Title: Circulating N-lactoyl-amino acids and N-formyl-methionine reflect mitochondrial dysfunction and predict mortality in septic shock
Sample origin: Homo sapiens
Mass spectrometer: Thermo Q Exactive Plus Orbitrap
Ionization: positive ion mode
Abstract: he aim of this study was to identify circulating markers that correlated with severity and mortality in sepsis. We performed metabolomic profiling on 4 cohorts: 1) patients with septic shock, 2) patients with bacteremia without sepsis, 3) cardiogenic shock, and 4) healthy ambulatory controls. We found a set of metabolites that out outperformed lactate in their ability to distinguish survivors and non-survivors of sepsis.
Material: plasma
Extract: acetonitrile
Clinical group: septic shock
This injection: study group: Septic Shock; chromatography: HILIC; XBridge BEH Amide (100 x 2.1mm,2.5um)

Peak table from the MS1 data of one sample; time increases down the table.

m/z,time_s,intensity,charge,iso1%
277.130,110,1.5e5,-,-
476.277,110,1.5e5,-,-
169.097,110,1.4e5,-,-
90.091,110,1.3e5,-,-
370.205,110,1.2e5,-,-
100.077,110,1.2e5,-,-
175.060,110,1.2e5,-,-
78.173,110,1.1e5,-,-
430.244,110,8.4e4,-,-
146.060,110,8.2e4,-,-
556.126,111,9.1e5,-,-
394.295,111,7.3e5,1,26
372.311,111,5.3e5,1,16
86.060,111,4.6e5,-,-
205.086,111,4.5e5,-,-
214.144,111,3.3e5,-,-
192.159,111,2.8e5,-,-
339.201,111,2.6e5,-,-
361.183,111,2.4e5,-,-
319.118,111,2.2e5,-,-
786.656,111,2.0e5,-,-
449.117,111,1.6e5,-,-
129.066,112,5.6e5,-,-
116.071,112,3.5e5,-,-
392.279,112,2.8e5,-,-
267.052,112,1.7e5,-,-
592.469,112,1.6e5,-,-
84.691,112,1.4e5,-,-
416.112,112,1.2e5,-,-
111.055,112,8.0e4,-,-
87.055,113,3.9e5,-,-
171.113,113,1.9e5,-,-
311.103,113,1.8e5,-,-
198.033,113,1.5e5,-,-
190.090,113,1.4e5,-,-
303.101,113,1.3e5,-,-
348.101,113,1.1e5,-,-
123.055,114,1.4e6,-,-
313.068,114,8.0e5,-,-
578.227,114,4.9e5,-,-
162.038,114,2.0e5,-,-
227.060,114,1.8e5,-,-
829.228,114,1.6e5,-,-
178.090,114,1.3e5,-,-
558.125,114,1.2e5,-,-
172.097,114,8.0e4,-,-
126.012,116,9.9e5,-,-
200.103,116,3.6e5,-,-
246.068,116,3.6e5,-,-
76.076,116,2.5e5,-,-
104.107,116,2.1e5,-,-
133.048,116,1.2e5,-,-
156.077,116,1.0e5,-,-
245.050,116,9.0e4,-,-
535.335,116,8.2e4,-,-
143.077,117,9.6e5,-,-
956.351,117,1.3e5,2,100
640.218,117,1.2e5,-,-
179.143,117,1.0e5,-,-
245.053,117,7.9e4,-,-
564.437,117,6.8e4,-,-
123.055,118,1.4e6,1,6
535.164,118,6.6e5,-,-
175.087,118,5.4e5,-,-
824.303,118,2.9e5,1,44
142.086,118,1.4e5,-,-
378.092,118,1.1e5,-,-
352.175,118,1.1e5,-,-
535.612,118,9.7e4,-,-
367.267,118,9.1e4,-,-
141.066,118,8.6e4,-,-
874.784,118,8.2e4,-,-
305.157,118,7.7e4,-,-
466.329,118,7.0e4,-,-
184.068,118,6.9e4,-,-
432.280,119,1.1e6,1,23
300.202,119,9.7e5,1,15
476.306,119,9.0e5,1,23
195.123,119,8.7e5,1,8
256.175,119,4.4e5,-,-
283.175,119,3.8e5,-,-
820.223,119,3.7e5,-,-
171.076,119,3.2e5,-,-
697.769,119,3.1e5,2,60
314.060,119,2.9e5,-,-
387.144,119,2.7e5,-,-
572.370,119,2.5e5,-,-
549.212,119,2.4e5,-,-
301.046,119,2.3e5,-,-
122.060,119,2.1e5,-,-
146.081,119,2.0e5,-,-
360.138,119,1.9e5,-,-
322.120,119,1.6e5,-,-
238.063,119,1.6e5,-,-
635.249,119,1.5e5,-,-
581.238,119,1.4e5,-,-
160.039,119,1.1e5,-,-
124.076,119,1.1e5,-,-
332.106,119,1.1e5,-,-
97.483,119,1.0e5,-,-
142.032,119,9.9e4,-,-
761.219,119,9.9e4,-,-
582.244,119,9.6e4,-,-
129.540,119,9.3e4,-,-
314.070,119,8.6e4,-,-
239.149,120,9.6e5,1,12
677.270,120,9.1e5,1,46
188.139,120,6.1e5,-,-
682.226,120,5.4e5,1,38
181.037,120,5.0e5,-,-
285.156,120,4.9e5,-,-
660.244,120,4.0e5,1,40
301.042,120,2.7e5,-,-
99.044,120,1.4e5,-,-
609.388,120,1.3e5,-,-
349.184,120,1.2e5,-,-
89.060,120,1.1e5,-,-
421.204,120,6.4e4,-,-
144.079,121,6.6e5,-,-
160.108,121,6.5e5,-,-
265.705,121,5.3e5,-,-
304.059,121,2.2e5,-,-
443.134,121,1.6e5,-,-
168.123,121,1.5e5,-,-
880.377,121,7.9e4,-,-
605.356,121,7.9e4,-,-
226.180,123,7.3e5,-,-
564.359,123,4.4e5,-,-
216.069,123,2.3e5,-,-
302.182,123,1.8e5,-,-
243.181,123,1.5e5,-,-
216.171,123,1.2e5,-,-
79.021,123,9.9e4,-,-
101.071,123,7.2e4,-,-
126.066,124,3.2e5,-,-
143.074,124,2.4e5,-,-
327.201,124,2.1e5,-,-
736.432,124,1.2e5,-,-
227.175,124,1.0e5,-,-
70.029,124,9.4e4,-,-
819.377,124,6.4e4,-,-
126.091,125,4.9e5,-,-
151.097,125,4.8e5,-,-
557.129,125,2.5e5,-,-
173.128,125,2.2e5,-,-
604.354,125,2.1e5,-,-
323.042,125,1.7e5,-,-
821.224,125,1.6e5,-,-
560.327,125,1.5e5,-,-
207.110,125,1.3e5,-,-
168.065,125,1.2e5,-,-
143.118,125,1.2e5,-,-
339.016,125,1.1e5,-,-
780.457,125,1.1e5,-,-
338.134,125,1.1e5,-,-
90.912,125,9.6e4,-,-
740.463,125,9.6e4,-,-
549.375,125,9.5e4,-,-
677.205,125,8.8e4,-,-
70.040,125,7.4e4,-,-
132.044,126,7.9e5,-,-
541.155,126,7.8e5,-,-
212.118,126,3.2e5,-,-
118.065,126,2.9e5,-,-
125.107,126,2.2e5,-,-
320.124,126,2.1e5,-,-
589.301,126,2.1e5,-,-
652.410,126,2.0e5,-,-
692.406,126,2.0e5,-,-
227.183,126,1.3e5,-,-
144.087,126,1.3e5,-,-
904.589,126,1.2e5,-,-
601.112,126,1.2e5,-,-
465.787,126,9.8e4,-,-
534.791,126,6.5e4,-,-
563.228,127,1.4e6,1,29
244.191,127,7.3e5,1,17
274.118,127,3.7e5,-,-
138.091,127,3.4e5,-,-
608.385,127,3.4e5,-,-
380.089,127,3.2e5,1,33
876.297,127,2.5e5,1,61
648.380,127,2.5e5,1,35
760.217,127,2.3e5,-,-
478.330,127,2.1e5,-,-
230.084,127,2.0e5,-,-
195.113,127,1.9e5,-,-
696.437,127,1.8e5,-,-
535.264,127,1.5e5,-,-
579.223,127,1.5e5,-,-
421.761,127,1.4e5,-,-
565.362,127,1.4e5,-,-
894.319,127,1.4e5,-,-
778.228,127,1.3e5,-,-
398.078,127,1.1e5,-,-
283.050,127,1.1e5,-,-
643.228,127,1.1e5,-,-
335.222,127,1.0e5,-,-
303.170,127,9.2e4,-,-
354.154,127,7.0e4,-,-
115.041,127,6.3e4,-,-
159.076,128,1.3e6,1,9
399.246,128,2.9e5,-,-
550.386,128,2.9e5,-,-
518.118,128,1.3e5,-,-
768.337,128,1.3e5,-,-
229.155,128,8.4e4,-,-
104.071,130,1.0e6,-,-
143.077,130,9.2e5,-,-
357.235,130,2.3e5,-,-
355.220,130,1.4e5,-,-
188.038,130,8.0e4,-,-
202.046,130,7.8e4,-,-
117.066,130,7.8e4,-,-
143.078,131,5.2e5,-,-
115.087,131,3.0e5,-,-
379.249,131,2.4e5,2,36
639.243,131,1.6e5,-,-
377.233,132,2.8e5,2,36
888.329,132,2.6e5,1,34
194.104,132,2.0e5,-,-
833.410,132,1.2e5,-,-
104.071,133,1.1e6,-,-
167.074,133,1.6e5,-,-
536.371,133,1.1e5,-,-
489.315,133,1.1e5,-,-
471.197,133,1.1e5,-,-
551.389,133,9.7e4,-,-
344.270,133,8.7e4,-,-
95.049,133,8.4e4,-,-
551.191,133,8.3e4,-,-
573.374,133,8.3e4,-,-
359.113,133,8.2e4,-,-
464.313,133,6.8e4,-,-
330.264,134,3.2e5,1,27
158.056,134,1.9e5,-,-
399.748,134,1.8e5,-,-
176.103,134,1.6e5,-,-
542.148,134,1.3e5,-,-
378.155,134,9.1e4,-,-
831.305,134,8.5e4,-,-
512.268,134,7.2e4,-,-
850.668,134,6.7e4,-,-
670.228,135,1.0e6,1,35
226.098,135,6.9e5,-,-
548.370,135,2.4e5,-,-
154.063,135,1.9e5,-,-
113.071,135,1.4e5,-,-
504.345,135,1.2e5,-,-
100.039,135,1.2e5,-,-
445.288,135,1.1e5,-,-
544.382,135,1.0e5,-,-
357.738,135,9.8e4,-,-
340.248,136,1.0e6,1,22
240.114,136,4.9e5,1,17
130.159,136,3.6e5,-,-
443.272,136,2.5e5,2,46
492.191,136,2.5e5,-,-
566.321,136,2.2e5,-,-
510.393,136,2.1e5,-,-
401.262,136,1.8e5,-,-
438.298,136,1.8e5,-,-
410.100,136,1.7e5,-,-
318.254,136,1.5e5,-,-
597.287,136,1.4e5,-,-
220.060,136,1.1e5,-,-
440.337,136,1.0e5,-,-
97.483,136,9.9e4,-,-
163.112,136,9.6e4,-,-
164.074,136,8.8e4,-,-
364.248,136,7.7e4,-,-
602.393,136,7.5e4,-,-
337.164,136,7.4e4,-,-
582.423,136,7.3e4,-,-
510.355,138,8.3e5,1,29
428.069,138,5.4e5,1,19
104.107,138,4.8e5,-,-
421.259,138,2.8e5,-,-
910.315,138,2.3e5,1,44
442.353,138,1.8e5,-,-
179.143,138,1.4e5,-,-
423.275,138,1.3e5,-,-
373.175,138,1.3e5,-,-
211.108,138,1.3e5,-,-
509.312,138,1.0e5,-,-
127.050,138,8.3e4,-,-
130.587,138,8.0e4,-,-
179.134,138,7.1e4,-,-
118.086,139,6.2e5,-,-
261.065,139,3.5e5,-,-
580.409,139,2.8e5,-,-
465.286,139,2.0e5,-,-
496.389,139,1.9e5,-,-
558.295,139,1.6e5,-,-
487.299,139,1.5e5,-,-
560.311,139,1.3e5,-,-
377.157,139,1.2e5,-,-
108.044,139,1.2e5,-,-
452.277,139,1.2e5,-,-
310.100,139,1.1e5,-,-
205.122,139,9.6e4,-,-
658.286,139,9.1e4,-,-
495.963,139,8.2e4,2,84
496.709,139,6.6e4,-,-
178.135,139,6.5e4,-,-
508.376,140,1.2e6,1,33
542.322,140,1.2e6,1,31
508.340,140,3.4e5,1,33
317.138,140,2.7e5,-,-
370.187,140,1.6e5,-,-
124.083,140,1.4e5,-,-
416.336,140,1.3e5,-,-
502.331,140,1.2e5,-,-
462.267,140,9.3e4,-,-
550.244,140,8.7e4,-,-
307.154,140,7.4e4,-,-
460.342,140,7.1e4,-,-
254.059,140,6.6e4,-,-
154.050,141,1.0e6,1,8
328.248,141,8.1e5,1,23
169.097,141,7.1e5,1,11
177.066,141,6.3e5,-,-
554.393,141,6.2e5,1,31
194.066,141,5.2e5,-,-
116.071,141,3.7e5,-,-
578.392,141,3.2e5,1,26
219.138,141,2.7e5,-,-
991.671,141,2.6e5,1,52
486.197,141,2.1e5,1,24
528.309,141,2.0e5,1,42
393.131,141,1.3e5,-,-
224.066,141,1.2e5,-,-
464.282,141,8.4e4,-,-
173.078,141,7.0e4,-,-
279.123,141,6.4e4,-,-
526.292,142,9.9e5,1,30
335.149,142,9.1e5,1,24
241.093,142,8.0e5,-,-
111.044,142,6.1e5,-,-
259.176,142,2.9e5,-,-
151.061,142,2.8e5,-,-
124.076,142,2.2e5,-,-
196.141,142,2.1e5,-,-
414.321,142,1.9e5,-,-
119.086,142,1.4e5,-,-
218.150,142,1.2e5,-,-
112.076,142,1.0e5,-,-
162.055,142,9.1e4,-,-
199.180,142,8.1e4,-,-
598.132,142,8.1e4,-,-
223.105,142,7.9e4,-,-
337.128,142,7.7e4,-,-
528.338,142,6.9e4,-,-
734.568,142,6.6e4,-,-
468.308,143,1.4e6,1,23
482.360,143,1.4e6,1,26
482.324,143,1.3e6,1,22
149.096,143,1.2e6,1,11
390.202,143,7.7e5,1,14
338.232,143,7.5e5,1,22
268.109,143,6.6e5,-,-
107.049,143,5.7e5,-,-
175.048,143,3.9e5,-,-
129.066,143,3.5e5,-,-
417.319,143,3.1e5,-,-
534.295,143,2.9e5,1,35
316.240,143,2.6e5,-,-
440.692,143,2.3e5,-,-
448.306,143,1.6e5,-,-
178.086,143,1.1e5,-,-
492.308,143,9.8e4,-,-
189.127,143,9.5e4,-,-
179.048,143,7.8e4,-,-
410.290,143,7.4e4,-,-
104.992,143,7.1e4,-,-
253.153,143,6.9e4,-,-
879.701,143,6.7e4,-,-
439.157,143,6.4e4,-,-
145.061,145,1.0e6,-,-
160.097,145,9.4e5,-,-
194.081,145,3.3e5,-,-
455.296,145,2.2e5,-,-
516.306,145,1.8e5,-,-
416.227,145,1.8e5,-,-
504.308,145,1.3e5,-,-
141.018,145,1.3e5,-,-
133.099,145,1.2e5,-,-
574.316,145,9.9e4,-,-
251.077,145,8.7e4,-,-
212.164,145,8.4e4,-,-
888.484,145,8.1e4,-,-
114.091,146,8.6e5,-,-
274.183,146,2.6e5,-,-
97.483,146,2.2e5,-,-
157.097,146,2.2e5,-,-
479.155,146,1.3e5,-,-
148.097,146,1.3e5,-,-
176.071,146,1.2e5,-,-
476.276,146,1.1e5,-,-
524.274,146,1.0e5,-,-
